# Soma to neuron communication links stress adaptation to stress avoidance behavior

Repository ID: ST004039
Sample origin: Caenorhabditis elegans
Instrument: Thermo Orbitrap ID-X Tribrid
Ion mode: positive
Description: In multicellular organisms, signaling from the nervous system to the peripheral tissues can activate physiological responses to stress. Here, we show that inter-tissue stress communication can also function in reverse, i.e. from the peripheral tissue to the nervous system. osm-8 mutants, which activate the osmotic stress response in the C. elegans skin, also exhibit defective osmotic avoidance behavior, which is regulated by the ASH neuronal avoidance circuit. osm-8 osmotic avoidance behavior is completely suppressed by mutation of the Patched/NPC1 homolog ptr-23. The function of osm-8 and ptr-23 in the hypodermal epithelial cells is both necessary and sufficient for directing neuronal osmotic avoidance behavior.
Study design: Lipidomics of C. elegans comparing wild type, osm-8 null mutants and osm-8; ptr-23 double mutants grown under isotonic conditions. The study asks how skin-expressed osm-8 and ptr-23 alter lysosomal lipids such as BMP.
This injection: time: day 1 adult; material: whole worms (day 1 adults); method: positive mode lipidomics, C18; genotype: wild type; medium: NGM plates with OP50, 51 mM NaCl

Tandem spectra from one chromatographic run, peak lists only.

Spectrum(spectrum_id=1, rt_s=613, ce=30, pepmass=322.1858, mz_values=[82.406, 97.639, 107.384, 109.308], intensity_values=[84, 100, 85, 99])

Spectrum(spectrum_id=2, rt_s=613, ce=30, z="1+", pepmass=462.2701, mz_values=[56.872, 63.235, 65.507, 67.986, 140.219, 427.871, 459.826], intensity_values=[79, 73, 100, 95, 87, 86, 92])

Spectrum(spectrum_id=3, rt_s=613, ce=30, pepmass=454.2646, mz_values=[58.411, 134.704], intensity_values=[100, 88])

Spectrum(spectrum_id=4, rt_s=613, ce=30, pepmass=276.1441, mz_values=[52.955, 54.908, 122.288, 141.512], intensity_values=[100, 98, 87, 88])

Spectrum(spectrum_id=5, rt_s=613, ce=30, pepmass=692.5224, mz_values=[130.048, 240.750, 380.206, 385.347], intensity_values=[97, 96, 100, 86])

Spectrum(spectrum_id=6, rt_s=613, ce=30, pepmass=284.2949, mz_values=[52.173, 64.361, 95.990, 144.780, 151.687, 152.958, 284.295], intensity_values=[32, 32, 30, 33, 48, 29, 100])

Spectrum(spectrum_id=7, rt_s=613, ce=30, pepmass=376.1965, mz_values=[74.954, 185.989, 198.084, 302.221], intensity_values=[97, 87, 82, 100])

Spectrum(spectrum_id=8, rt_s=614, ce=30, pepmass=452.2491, mz_values=[51.285, 53.046, 62.190, 95.580, 107.231, 250.524, 341.191], intensity_values=[100, 98, 100, 86, 86, 97, 79])

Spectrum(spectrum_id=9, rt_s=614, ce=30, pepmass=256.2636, mz_values=[58.609, 58.703, 193.850, 256.264], intensity_values=[28, 23, 25, 100])

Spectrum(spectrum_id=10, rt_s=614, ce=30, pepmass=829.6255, mz_values=[146.982, 184.073, 237.033, 248.131, 491.256, 625.523, 647.502, 771.492], intensity_values=[85, 92, 6, 6, 6, 26, 100, 37])

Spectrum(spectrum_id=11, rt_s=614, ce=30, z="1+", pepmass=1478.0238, mz_values=[184.073, 314.035, 373.831, 514.063, 573.487, 623.503, 633.481, 677.664, 1093.008, 1195.927, 1374.755], intensity_values=[92, 49, 50, 54, 73, 100, 62, 51, 57, 66, 62])

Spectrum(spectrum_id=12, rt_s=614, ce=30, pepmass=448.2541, mz_values=[60.180, 151.356, 159.801, 166.994], intensity_values=[88, 100, 89, 86])

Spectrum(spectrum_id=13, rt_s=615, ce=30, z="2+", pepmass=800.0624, mz_values=[184.073, 185.077, 186.079, 413.140, 684.235, 853.863], intensity_values=[100, 25, 43, 12, 12, 12])

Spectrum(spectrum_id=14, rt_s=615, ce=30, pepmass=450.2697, mz_values=[57.651, 62.191, 73.458, 87.325, 122.107], intensity_values=[90, 89, 100, 92, 92])

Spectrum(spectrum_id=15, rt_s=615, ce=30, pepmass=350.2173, mz_values=[54.800, 80.796, 82.052, 98.263, 146.349, 281.231], intensity_values=[100, 88, 85, 87, 93, 97])

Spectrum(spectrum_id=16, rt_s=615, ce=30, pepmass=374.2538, mz_values=[84.928, 123.918, 134.339, 326.647], intensity_values=[88, 100, 92, 93])

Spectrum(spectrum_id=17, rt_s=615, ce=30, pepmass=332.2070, mz_values=[54.505, 57.615, 87.937, 109.331, 271.161, 277.415], intensity_values=[95, 96, 100, 91, 77, 80])

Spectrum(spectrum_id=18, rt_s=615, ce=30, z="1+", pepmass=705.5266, mz_values=[535.477, 536.475], intensity_values=[63, 100])

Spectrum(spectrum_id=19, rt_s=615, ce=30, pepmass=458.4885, mz_values=[54.746, 59.585, 88.113, 168.325, 213.633], intensity_values=[75, 88, 81, 100, 82])

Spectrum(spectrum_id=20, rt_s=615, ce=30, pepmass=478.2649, mz_values=[88.112, 163.415, 275.747], intensity_values=[100, 87, 69])

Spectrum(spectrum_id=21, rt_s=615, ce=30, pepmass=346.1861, mz_values=[83.416, 107.086, 144.558, 164.243, 195.160, 224.842], intensity_values=[85, 91, 91, 96, 100, 93])

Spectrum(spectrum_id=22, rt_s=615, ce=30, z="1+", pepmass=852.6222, mz_values=[184.073, 778.346, 794.570], intensity_values=[100, 1, 7])

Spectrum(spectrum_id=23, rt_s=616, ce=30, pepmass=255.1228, mz_values=[51.585, 60.504, 84.979, 87.982, 115.146, 250.503], intensity_values=[81, 85, 87, 82, 85, 100])

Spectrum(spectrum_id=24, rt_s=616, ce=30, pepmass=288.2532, mz_values=[88.076, 91.917, 106.086, 157.878, 227.199], intensity_values=[63, 34, 100, 30, 42])

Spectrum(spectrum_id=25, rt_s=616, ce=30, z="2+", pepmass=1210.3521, mz_values=[184.073, 388.191, 415.200, 442.728], intensity_values=[100, 22, 22, 19])

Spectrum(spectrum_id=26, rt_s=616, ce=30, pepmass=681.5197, mz_values=[82.054, 112.969, 276.338, 312.271], intensity_values=[100, 69, 89, 75])

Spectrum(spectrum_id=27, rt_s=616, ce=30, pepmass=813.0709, mz_values=[86.097, 113.068, 125.000, 146.982, 184.073, 185.076, 186.077, 187.080, 243.205, 323.015, 400.730, 430.290, 462.472, 513.848, 633.483, 682.074], intensity_values=[10, 3, 4, 4, 100, 31, 32, 8, 3, 3, 3, 3, 3, 3, 5, 4])

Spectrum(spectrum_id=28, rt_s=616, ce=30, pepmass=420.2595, mz_values=[66.025, 83.049, 85.988, 161.883], intensity_values=[91, 97, 86, 100])

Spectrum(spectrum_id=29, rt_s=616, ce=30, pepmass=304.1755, mz_values=[57.225, 88.885, 104.400, 109.842, 198.642, 205.036, 295.595], intensity_values=[94, 78, 100, 77, 92, 83, 98])

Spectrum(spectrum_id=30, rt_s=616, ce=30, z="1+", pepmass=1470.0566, mz_values=[184.073, 195.818, 273.953, 326.754, 617.779, 1100.499], intensity_values=[100, 25, 28, 26, 28, 32])

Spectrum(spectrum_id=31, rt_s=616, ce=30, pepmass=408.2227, mz_values=[53.122, 62.402, 74.129, 76.627, 225.130, 230.083, 280.453], intensity_values=[100, 88, 82, 86, 81, 87, 97])

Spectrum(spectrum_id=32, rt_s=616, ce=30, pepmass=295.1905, mz_values=[52.730, 55.307, 87.935, 173.707, 258.820, 270.986], intensity_values=[84, 91, 90, 96, 93, 100])

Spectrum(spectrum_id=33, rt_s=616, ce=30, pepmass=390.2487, mz_values=[52.843, 55.472, 75.822, 149.023, 314.429, 334.986], intensity_values=[16, 15, 15, 100, 17, 18])

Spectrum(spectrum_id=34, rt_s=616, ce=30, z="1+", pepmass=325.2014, mz_values=[61.042, 90.748, 183.317, 184.830, 200.455], intensity_values=[90, 87, 100, 79, 81])

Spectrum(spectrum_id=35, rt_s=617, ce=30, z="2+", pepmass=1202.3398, mz_values=[184.074, 230.797, 1552.345, 1613.566], intensity_values=[100, 21, 24, 27])

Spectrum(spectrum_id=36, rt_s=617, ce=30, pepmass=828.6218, mz_values=[134.005, 136.015, 137.147, 184.052, 184.073, 267.731, 645.480, 770.570], intensity_values=[3, 3, 2, 5, 100, 2, 5, 7])

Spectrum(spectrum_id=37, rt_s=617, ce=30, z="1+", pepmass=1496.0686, mz_values=[184.073, 210.957, 260.247, 732.563, 742.467, 794.576, 910.021], intensity_values=[100, 3, 3, 4, 3, 6, 3])

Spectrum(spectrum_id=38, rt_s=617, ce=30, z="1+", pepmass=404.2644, mz_values=[67.599, 68.253, 79.501, 100.535, 179.747, 385.600], intensity_values=[100, 78, 84, 89, 87, 97])

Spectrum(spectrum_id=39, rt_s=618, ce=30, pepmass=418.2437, mz_values=[74.263, 78.380, 100.988, 122.671, 205.053, 315.758], intensity_values=[94, 96, 94, 99, 100, 96])

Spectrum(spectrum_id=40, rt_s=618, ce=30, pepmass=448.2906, mz_values=[50.952, 64.997, 67.100, 71.896, 81.037, 84.990, 87.943, 87.958, 89.087, 95.031, 97.959, 107.136, 109.119, 130.126, 135.906, 136.101, 140.856, 165.098, 167.991, 180.209, 184.061, 193.947, 229.194, 240.260, 241.979, 252.108, 268.997, 299.939, 303.872, 327.006, 333.740, 340.932, 354.810, 389.877, 401.177, 416.078], intensity_values=[80, 70, 82, 72, 74, 76, 70, 86, 71, 76, 78, 83, 66, 90, 72, 83, 80, 71, 88, 80, 84, 69, 76, 83, 74, 83, 87, 72, 80, 71, 69, 85, 92, 80, 94, 100])
